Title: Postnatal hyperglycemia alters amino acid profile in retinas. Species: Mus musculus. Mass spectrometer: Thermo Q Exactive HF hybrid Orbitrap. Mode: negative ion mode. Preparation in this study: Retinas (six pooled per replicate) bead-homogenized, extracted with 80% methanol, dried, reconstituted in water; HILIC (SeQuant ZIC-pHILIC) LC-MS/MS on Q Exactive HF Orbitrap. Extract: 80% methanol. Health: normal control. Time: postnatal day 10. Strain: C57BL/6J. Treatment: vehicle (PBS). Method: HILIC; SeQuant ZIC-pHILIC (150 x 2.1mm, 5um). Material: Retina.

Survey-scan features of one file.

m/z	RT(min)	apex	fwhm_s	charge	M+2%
124.006	0.05	1.1e5	6	-	-
92.927	0.05	9.7e4	6	-	-
132.867	0.05	5.1e4	6	-	-
89.008	0.11	2.8e4	6	-	-
148.042	0.13	1.3e5	6	-	-
161.008	0.13	1.3e5	6	-	-
122.084	0.13	1.2e5	6	-	-
131.034	0.13	1.1e5	6	-	-
111.008	0.13	1.0e5	9	-	-
92.046	0.13	9.4e4	6	-	-
227.201	0.13	9.0e4	11	-	-
99.008	0.13	8.1e4	8	-	-
174.098	0.13	7.7e4	6	-	-
128.070	0.13	5.7e4	9	-	-
144.110	0.13	5.2e4	9	-	-
117.026	0.13	4.9e4	9	-	-
118.050	0.13	4.7e4	8	-	-
129.018	0.13	4.7e4	9	-	-
193.071	0.13	4.4e4	9	-	-
266.089	0.13	3.9e4	6	-	-
144.044	0.13	3.5e4	8	-	-
113.047	0.13	3.5e4	9	-	-
142.050	0.13	3.5e4	11	-	-
185.081	0.13	3.3e4	9	-	-
104.999	0.13	3.3e4	6	-	-
150.055	0.13	3.1e4	9	-	-
145.097	0.13	2.8e4	8	-	-
140.034	0.13	2.3e4	12	-	-
153.066	0.13	2.1e4	11	-	-
269.248	0.13	2.0e4	12	-	-
165.066	0.13	1.8e4	11	-	-
335.051	0.13	1.6e4	6	-	-
279.232	0.13	1.5e4	9	-	-
114.935	0.15	1.4e5	6	-	-
169.097	0.15	1.2e5	137	-	-
162.018	0.15	1.1e5	12	-	-
72.008	0.15	1.0e5	9	-	-
165.040	0.15	9.0e4	9	-	-
135.044	0.15	8.5e4	9	-	-
281.248	0.15	8.5e4	16	-	-
122.023	0.15	8.4e4	8	-	-
99.044	0.15	7.9e4	9	-	-
116.933	0.15	7.0e4	188	-	-
213.185	0.15	6.8e4	9	-	-
94.029	0.15	6.0e4	9	-	-
330.999	0.15	5.3e4	9	-	-
126.055	0.15	5.0e4	11	-	-
127.075	0.15	5.0e4	11	-	-
97.028	0.15	4.9e4	8	-	-
141.091	0.15	4.7e4	11	-	-
147.019	0.15	4.3e4	8	-	-
136.039	0.15	4.2e4	8	-	-
83.013	0.15	4.1e4	8	-	-
241.217	0.15	3.8e4	13	-	-
138.018	0.15	3.6e4	9	-	-
211.133	0.15	3.2e4	12	-	-
155.107	0.15	3.2e4	16	-	-
151.039	0.15	3.1e4	9	-	-
139.039	0.15	3.0e4	11	-	-
124.000	0.15	3.0e4	14	-	-
161.034	0.15	3.0e4	15	-	-
189.029	0.15	2.8e4	9	-	-
169.122	0.15	2.6e4	15	-	-
111.044	0.15	2.5e4	13	-	-
239.059	0.15	2.3e4	11	-	-
150.001	0.15	2.1e4	14	-	-
153.054	0.15	1.7e4	11	-	-
118.029	0.18	1.8e4	8	-	-
194.905	0.21	6.2e4	13	-	-
117.927	0.24	2.6e4	12	-	-
106.020	0.24	1.7e4	13	-	-
92.020	0.26	6.4e4	188	-	-
235.170	0.26	2.6e4	36	-	-
294.903	0.28	7.0e4	129	-	-
132.029	0.35	2.0e4	21	-	-
91.005	0.35	1.5e4	67	-	-
143.035	0.40	2.0e4	12	-	-
106.060	0.42	3.6e4	8	-	-
121.028	0.44	8.0e4	5	-	-
106.020	0.51	5.9e4	4	-	-
147.030	0.51	3.0e4	12	-	-
143.035	0.51	2.7e4	8	-	-
119.035	0.51	2.4e4	8	-	-
400.867	0.53	2.9e4	126	-	-
258.921	0.53	2.9e4	115	-	-
134.059	0.63	3.7e4	140	-	-
106.020	0.69	7.6e4	8	-	-
143.035	0.69	4.1e4	11	-	-
147.030	0.69	3.5e4	20	-	-
119.035	0.69	2.9e4	16	-	-
259.094	0.69	1.5e4	19	-	-
198.953	0.74	3.5e4	117	-	-
276.931	0.74	2.6e4	122	-	-
234.932	0.74	1.5e4	126	-	-
106.060	0.76	1.1e5	11	-	-
205.109	0.76	1.6e4	141	-	-
298.913	0.87	4.0e4	111	-	-
145.982	0.87	2.8e4	20	-	-
134.972	0.87	2.6e4	127	-	-
360.888	0.87	2.2e4	32	-	-
183.051	0.87	1.6e4	129	-	-
244.905	0.89	2.8e4	129	-	-
143.035	0.92	2.8e4	11	-	-
106.020	0.98	8.0e4	16	-	-
156.954	0.98	1.5e4	123	-	-
334.896	1.03	5.1e4	129	-	-
107.015	1.05	3.3e4	27	-	-
106.059	1.14	1.2e5	7	1	-
117.019	1.14	9.1e4	16	-	-
135.055	1.14	8.3e4	64	-	-
137.046	1.14	6.4e4	45	-	-
146.054	1.14	5.6e4	139	-	-
200.057	1.14	5.2e4	26	-	-
146.046	1.14	4.5e4	10	-	-
155.035	1.14	4.3e4	16	-	-
223.073	1.14	4.1e4	26	-	-
107.055	1.14	4.0e4	19	-	-
143.035	1.14	3.5e4	34	-	-
179.056	1.14	3.5e4	12	-	-
89.013	1.14	3.3e4	18	-	-
147.030	1.14	3.1e4	12	-	-
173.057	1.14	2.6e4	8	-	-
176.093	1.14	2.6e4	116	-	-
253.084	1.14	2.3e4	12	-	-
172.050	1.14	2.2e4	15	-	-
181.051	1.14	2.0e4	8	-	-
250.084	1.14	1.9e4	67	-	-
203.056	1.14	1.9e4	19	-	-
170.071	1.14	1.7e4	18	-	-
96.044	1.14	1.7e4	84	-	-
195.067	1.14	1.7e4	42	-	-
150.049	1.14	1.6e4	65	-	-
106.020	1.16	1.0e5	14	-	-
119.035	1.16	2.9e4	41	-	-
137.071	1.16	2.4e4	129	-	-
96.019	1.16	1.6e4	37	-	-
320.895	1.19	2.7e4	100	-	-
154.946	1.19	2.6e4	128	-	-
268.924	1.19	2.4e4	129	-	-
147.030	1.23	1.7e4	7	-	-
206.067	1.25	2.1e4	87	-	-
122.966	1.32	1.1e5	127	-	-
220.935	1.32	2.7e4	117	-	-
106.060	1.34	9.9e4	7	-	-
107.015	1.39	3.6e4	41	-	-
106.020	1.41	8.3e4	18	-	-
106.059	1.46	9.4e4	13	-	-
107.055	1.46	3.4e4	45	-	-
94.996	1.46	1.5e4	103	-	-
179.056	1.48	2.3e4	26	-	-
222.833	1.53	1.9e4	8	-	-
99.055	1.53	1.7e4	29	-	-
139.069	1.60	1.8e4	90	-	-
143.035	1.62	2.9e4	7	-	-
132.019	1.62	2.1e4	41	-	-
147.030	1.69	2.9e4	33	-	-
179.057	1.69	2.7e4	15	-	-
140.977	1.69	1.8e4	41	-	-
121.028	1.71	4.6e4	14	-	-
94.040	1.71	4.2e4	41	-	-
178.061	1.71	3.4e4	16	-	-
119.035	1.71	3.1e4	15	-	-
206.949	1.71	2.8e4	8	-	-
124.000	1.71	2.7e4	16	-	-
222.835	1.71	2.4e4	12	-	-
219.088	1.71	2.4e4	14	-	-
149.071	1.71	1.9e4	26	-	-
122.054	1.71	1.9e4	64	-	-
94.963	1.78	1.7e4	185	-	-
312.011	1.87	2.7e4	129	-	-
310.877	1.87	1.9e4	125	-	-
106.060	1.89	6.7e4	9	-	-
107.055	1.89	2.4e4	23	-	-
90.970	1.89	2.2e4	137	-	-
235.953	1.91	1.6e4	130	-	-
106.020	1.96	9.0e4	9	-	-
119.035	1.96	2.7e4	18	-	-
173.956	1.98	2.0e4	128	-	-
147.030	2.03	2.3e4	23	-	-
143.035	2.05	3.1e4	12	-	-
121.028	2.07	4.7e4	16	-	-
232.924	2.09	2.4e4	127	-	-
194.939	2.12	2.9e4	130	-	-
166.956	2.18	1.0e5	131	-	-
272.018	2.18	3.1e4	129	-	-
146.071	2.25	1.5e5	111	-	-
158.046	2.25	1.3e5	19	-	-
161.046	2.25	1.3e5	23	-	-
116.024	2.25	1.2e5	16	-	-
96.055	2.25	1.1e5	123	-	-
210.078	2.25	1.1e5	17	1	-
160.062	2.25	1.1e5	21	-	-
135.066	2.25	1.0e5	123	-	-
160.050	2.25	1.0e5	17	-	-
108.055	2.25	9.8e4	122	1	-
214.073	2.25	8.7e4	17	-	-
201.077	2.25	8.2e4	21	-	-
228.088	2.25	7.8e4	20	-	-
146.035	2.25	7.8e4	17	-	-
199.073	2.25	7.7e4	19	-	-
